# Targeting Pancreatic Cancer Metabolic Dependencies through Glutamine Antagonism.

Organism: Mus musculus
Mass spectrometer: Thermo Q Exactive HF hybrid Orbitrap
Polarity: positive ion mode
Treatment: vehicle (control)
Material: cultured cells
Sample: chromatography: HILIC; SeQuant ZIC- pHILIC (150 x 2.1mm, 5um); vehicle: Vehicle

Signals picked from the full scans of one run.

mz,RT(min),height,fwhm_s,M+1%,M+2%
142.086,11.51,3.9e4,41,-,-
78.085,11.51,3.3e4,15,-,-
637.155,11.53,1.7e5,13,28,-
121.980,11.53,1.6e5,8,-,-
78.080,11.53,1.4e5,5,-,-
131.047,11.53,1.3e5,13,-,-
162.022,11.53,1.3e5,17,-,-
78.069,11.53,1.2e5,7,-,-
76.022,11.53,1.1e5,12,-,-
487.934,11.53,9.2e4,12,-,-
291.063,11.53,8.0e4,16,-,-
719.576,11.53,5.8e4,15,-,-
78.090,11.53,5.6e4,9,-,-
624.316,11.53,4.8e4,24,88,-
290.080,11.53,4.5e4,12,-,-
160.181,11.53,3.8e4,49,-,-
131.162,11.53,3.4e4,31,-,-
615.172,11.55,1.5e5,13,27,-
358.163,11.55,1.3e5,13,-,-
100.022,11.55,9.6e4,15,-,-
117.066,11.55,7.6e4,19,-,-
703.572,11.55,7.1e4,20,48,-
272.171,11.55,5.4e4,26,-,-
257.149,11.55,5.2e4,86,-,-
125.071,11.55,4.4e4,19,-,-
121.987,11.55,4.3e4,5,-,-
116.017,11.55,4.3e4,19,-,-
353.058,11.55,4.1e4,15,-,-
355.287,11.55,4.0e4,38,-,-
217.107,11.55,3.8e4,43,-,-
212.126,11.55,3.3e4,14,-,-
78.059,11.55,3.3e4,11,-,-
88.113,11.55,2.9e4,19,-,-
142.032,11.57,7.9e4,13,-,-
130.103,11.57,5.4e4,16,-,-
147.141,11.57,5.4e4,14,-,-
147.011,11.57,5.2e4,14,-,-
276.154,11.57,4.6e4,13,-,-
85.042,11.57,3.1e4,11,-,-
169.076,11.57,3.0e4,21,-,-
121.981,11.60,1.7e5,13,-,-
121.958,11.60,1.3e5,7,-,-
78.057,11.60,1.1e5,9,-,-
78.068,11.60,1.0e5,15,-,-
477.068,11.60,7.8e4,16,-,-
308.188,11.60,7.5e4,14,-,-
233.076,11.60,6.3e4,12,-,-
99.056,11.60,5.5e4,48,-,-
225.053,11.60,4.6e4,17,-,-
400.229,11.62,6.6e4,23,-,-
733.555,11.62,5.1e4,91,-,-
100.056,11.62,3.0e4,11,-,-
171.138,11.64,4.6e4,39,-,-
244.165,11.66,7.2e4,23,-,-
391.181,11.66,5.1e4,13,-,-
122.004,11.68,1.0e5,17,-,-
359.202,11.68,9.1e4,22,-,-
134.045,11.68,7.6e4,15,-,-
72.045,11.68,6.8e4,13,-,-
211.984,11.68,4.5e4,9,-,-
301.142,11.68,4.0e4,8,-,-
263.087,11.68,3.4e4,8,-,-
484.105,11.68,3.2e4,9,-,-
190.071,11.68,3.1e4,11,-,-
365.104,11.71,1.2e5,19,-,-
169.986,11.73,1.8e5,13,-,-
148.004,11.73,1.5e5,12,-,-
380.111,11.73,3.8e4,19,-,-
78.080,11.75,9.5e4,9,-,-
576.191,11.75,4.2e4,13,-,-
87.056,11.77,1.4e5,14,-,-
546.201,11.77,5.8e4,14,-,-
177.025,11.77,4.6e4,11,-,-
116.035,11.77,4.6e4,7,-,-
381.072,11.77,4.2e4,8,-,-
236.072,11.79,8.3e4,19,-,-
78.059,11.79,8.2e4,8,-,-
100.076,11.79,6.0e4,16,-,-
204.134,11.79,5.9e4,11,-,-
252.048,11.79,4.3e4,17,-,-
152.057,11.79,3.3e4,19,-,-
160.097,11.79,3.1e4,9,-,-
118.086,11.82,2.3e5,9,-,-
148.093,11.82,1.5e5,16,-,-
121.957,11.82,1.3e5,9,-,-
78.078,11.82,1.3e5,10,-,-
202.071,11.82,1.1e5,17,-,-
85.029,11.82,1.1e5,13,-,-
131.047,11.82,9.9e4,12,-,-
425.043,11.82,9.0e4,28,-,-
101.060,11.82,8.0e4,11,-,-
328.111,11.82,6.3e4,11,-,-
338.181,11.82,3.4e4,9,-,-
779.271,11.82,3.3e4,12,-,-
315.157,11.82,3.2e4,12,-,-
306.129,11.84,1.5e5,11,-,-
226.037,11.84,7.0e4,12,-,-
249.107,11.84,5.6e4,9,-,-
263.073,11.84,5.4e4,13,-,-
69.034,11.84,5.3e4,11,-,-
492.239,11.84,5.2e4,15,-,-
472.156,11.84,4.4e4,12,-,-
353.051,11.84,3.8e4,8,-,-
198.038,11.84,3.6e4,13,-,-
212.057,11.84,3.3e4,23,-,-
148.452,11.84,3.3e4,5,-,-
361.059,11.84,3.1e4,9,-,-
170.096,11.84,3.1e4,12,-,-
78.068,11.86,1.2e5,13,-,-
153.071,11.86,1.0e5,13,-,-
131.034,11.86,1.0e5,15,-,-
78.056,11.86,8.5e4,17,-,-
80.050,11.86,8.2e4,14,-,-
153.077,11.86,8.1e4,13,-,-
184.665,11.86,6.8e4,6,-,-
327.007,11.86,6.6e4,108,-,-
122.000,11.86,6.4e4,26,-,-
147.635,11.86,5.2e4,12,-,-
584.156,11.86,5.2e4,13,-,-
148.487,11.86,5.0e4,12,-,-
212.065,11.86,4.8e4,12,-,-
359.148,11.86,4.7e4,8,-,-
176.056,11.86,3.8e4,8,-,-
771.262,11.86,3.5e4,16,-,-
246.155,11.86,3.3e4,23,-,-
121.959,11.89,1.5e5,8,-,-
212.150,11.89,1.5e5,34,-,-
267.097,11.89,1.0e5,13,-,-
85.042,11.89,8.4e4,13,-,-
121.965,11.89,6.7e4,20,-,-
121.954,11.89,5.7e4,31,-,-
211.983,11.89,5.1e4,55,-,-
121.976,11.89,4.8e4,16,-,-
177.090,11.89,4.7e4,8,-,-
121.952,11.89,4.6e4,8,-,-
211.426,11.89,4.4e4,50,-,-
128.071,11.89,4.1e4,48,-,-
212.767,11.89,3.5e4,11,-,-
121.974,11.89,3.5e4,8,-,-
147.670,11.89,3.4e4,5,-,-
121.981,11.91,2.3e5,15,-,-
120.045,11.91,1.3e5,12,-,-
78.068,11.91,1.2e5,4,-,-
378.013,11.91,7.3e4,8,-,-
353.108,11.91,5.9e4,9,-,-
288.104,11.91,4.6e4,13,-,-
284.294,11.91,3.9e4,15,-,-
704.575,11.91,3.8e4,13,-,-
122.004,11.93,1.6e5,8,-,-
513.137,11.93,1.4e5,16,-,-
423.182,11.93,1.2e5,23,-,-
168.069,11.93,1.2e5,20,-,-
748.616,11.93,8.9e4,30,-,-
157.080,11.93,5.1e4,17,-,-
251.054,11.93,4.4e4,15,-,-
266.123,11.93,4.1e4,8,-,-
184.665,11.95,2.1e5,14,-,-
212.151,11.95,1.6e5,65,-,-
78.068,11.95,1.2e5,8,-,-
121.960,11.95,1.2e5,14,-,-
375.089,11.95,1.1e5,9,-,-
236.073,11.95,7.4e4,10,-,-
156.066,11.95,6.5e4,8,-,-
163.133,11.95,6.2e4,144,-,-
211.366,11.95,6.2e4,20,-,-
420.330,11.95,5.4e4,51,-,-
78.091,11.95,5.3e4,21,-,-
214.101,11.95,5.0e4,9,-,-
367.087,11.95,3.4e4,9,-,-
345.105,11.97,1.8e5,15,-,-
78.057,11.97,1.4e5,16,-,-
184.102,11.97,1.1e5,28,-,-
184.042,11.97,9.8e4,19,-,-
445.163,11.97,8.3e4,21,-,-
212.828,11.97,5.5e4,23,-,-
121.996,11.97,4.7e4,35,-,-
301.186,11.97,4.4e4,13,-,-
143.081,11.97,3.6e4,23,-,-
184.829,11.97,3.0e4,8,-,-
183.532,11.99,1.2e5,12,-,-
184.616,11.99,1.0e5,4,-,-
369.143,11.99,8.2e4,16,-,-
78.045,11.99,6.0e4,16,-,-
121.995,11.99,6.0e4,11,-,-
78.075,11.99,5.6e4,39,-,-
535.119,11.99,5.5e4,12,-,-
345.126,11.99,5.0e4,9,-,-
193.133,11.99,4.7e4,47,-,-
397.165,11.99,3.5e4,16,-,-
122.011,11.99,3.3e4,13,-,-
202.180,11.99,3.2e4,19,-,-
95.086,11.99,3.0e4,10,-,-
323.144,12.01,8.8e4,15,-,-
184.662,12.01,7.7e4,20,-,-
121.991,12.01,7.0e4,29,-,-
184.249,12.01,6.9e4,22,-,-
78.073,12.01,6.4e4,11,-,-
308.578,12.01,4.5e4,10,-,-
80.974,12.01,4.3e4,11,-,-
121.980,12.04,2.3e5,4,-,-
